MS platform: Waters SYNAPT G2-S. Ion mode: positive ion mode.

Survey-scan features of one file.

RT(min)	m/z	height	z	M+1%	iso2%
2.67	744.906	2.9e4	1	17	-
2.67	226.951	2.6e4	-	-	-
2.67	1044.886	2.5e4	1	26	15
2.67	962.883	2.0e4	-	-	-
2.67	812.895	2.0e4	-	-	-
2.67	1194.876	2.0e4	1	24	-
2.67	444.927	1.9e4	-	-	-
2.67	1112.874	1.7e4	-	-	-
2.67	526.929	1.7e4	-	-	-
2.67	880.881	1.5e4	-	-	-
2.67	594.917	1.5e4	-	-	-
2.67	1180.861	1.3e4	-	-	-
2.67	308.953	1.2e4	-	-	-
2.67	1030.870	1.2e4	-	-	-
2.67	730.892	1.0e4	-	-	-
2.67	662.903	9.3e3	-	-	-
2.69	404.972	2.9e5	1	9	3
2.69	472.959	1.9e5	1	10	3
2.69	772.937	1.1e5	1	17	6
2.69	922.927	1.0e5	1	22	8
2.69	704.950	9.1e4	1	16	5
2.69	554.961	8.5e4	1	12	-
2.69	840.924	8.2e4	1	21	-
2.69	622.948	7.9e4	1	15	-
2.69	990.914	6.8e4	1	24	12
2.69	1072.917	5.6e4	1	28	-
2.69	1058.901	4.4e4	-	-	-
2.69	1140.904	4.1e4	1	33	-
2.69	322.969	4.0e4	-	-	-
2.69	1126.888	3.0e4	1	34	26
2.69	1031.911	1.8e4	-	-	-
2.69	997.919	1.7e4	-	-	-
2.69	1024.906	1.6e4	-	-	-
2.69	1113.916	1.6e4	-	-	-
2.69	1065.909	1.6e4	-	-	-
2.69	1099.900	1.5e4	-	-	-
2.69	949.913	1.5e4	-	-	-
2.69	915.919	1.4e4	-	-	-
2.69	983.906	1.4e4	-	-	-
2.69	1092.896	1.4e4	-	-	-
2.69	942.905	1.3e4	-	-	-
2.69	970.935	1.2e4	-	-	-
2.69	1167.887	1.2e4	-	-	-
2.69	1017.900	1.1e4	-	-	-
2.69	1051.894	1.0e4	-	-	-
2.69	1010.895	1.0e4	-	-	-
2.71	186.996	7.3e5	1	4	1
2.71	104.993	7.3e5	1	2	-
2.71	268.998	5.6e5	1	6	1
2.71	254.982	5.3e5	1	5	1
2.71	418.987	3.8e5	1	9	2
2.71	486.974	3.3e5	1	11	3
2.71	500.990	3.2e5	1	12	3
2.71	172.980	2.6e5	1	3	-
2.71	433.003	2.0e5	1	10	-
2.71	786.953	1.5e5	1	18	6
2.71	800.969	1.4e5	1	18	6
2.71	515.005	1.2e5	1	13	-
2.71	936.942	1.2e5	1	20	7
2.71	636.964	1.1e5	1	15	-
2.71	568.977	1.1e5	1	14	-
2.71	650.979	1.1e5	1	16	4
2.71	868.956	1.1e5	1	21	6
2.71	718.966	1.1e5	1	17	-
2.71	854.940	1.1e5	1	21	-
2.71	950.958	9.9e4	1	23	-
2.71	732.981	9.0e4	1	18	-
2.71	814.984	8.5e4	1	19	-
2.71	582.992	8.4e4	1	15	-
2.71	882.971	8.2e4	1	24	-
2.71	1004.929	8.1e4	1	25	-
2.71	336.985	7.3e4	1	8	-
2.71	1018.944	7.3e4	1	24	-
2.71	964.973	6.1e4	1	22	-
2.71	664.995	6.0e4	1	17	-
2.71	1086.932	5.4e4	1	28	-
2.71	351.000	5.3e4	1	9	-
2.71	1032.959	4.7e4	1	23	-
2.71	1154.919	4.6e4	-	-	-
2.71	896.987	4.0e4	1	22	-
2.71	746.997	4.0e4	-	-	-
2.71	1168.934	3.9e4	-	-	-
2.71	1100.947	3.7e4	-	-	-
2.71	828.999	3.0e4	-	-	-
2.71	597.008	2.7e4	-	-	-
2.71	1046.976	2.6e4	-	-	-
2.71	1182.950	2.5e4	-	-	-
2.71	978.989	2.5e4	-	-	-
2.71	1114.964	2.3e4	-	-	-
2.71	1038.925	1.9e4	1	29	-
2.71	956.921	1.8e4	-	-	-
2.71	679.010	1.7e4	-	-	-
2.71	1174.899	1.5e4	1	34	35
2.71	929.934	1.5e4	-	-	-
2.71	1147.912	1.5e4	-	-	-
2.71	1106.910	1.4e4	-	-	-
2.71	1079.923	1.4e4	-	-	-
2.71	1011.935	1.4e4	-	-	-
2.71	888.934	1.3e4	-	-	-
2.71	1196.969	1.3e4	-	-	-
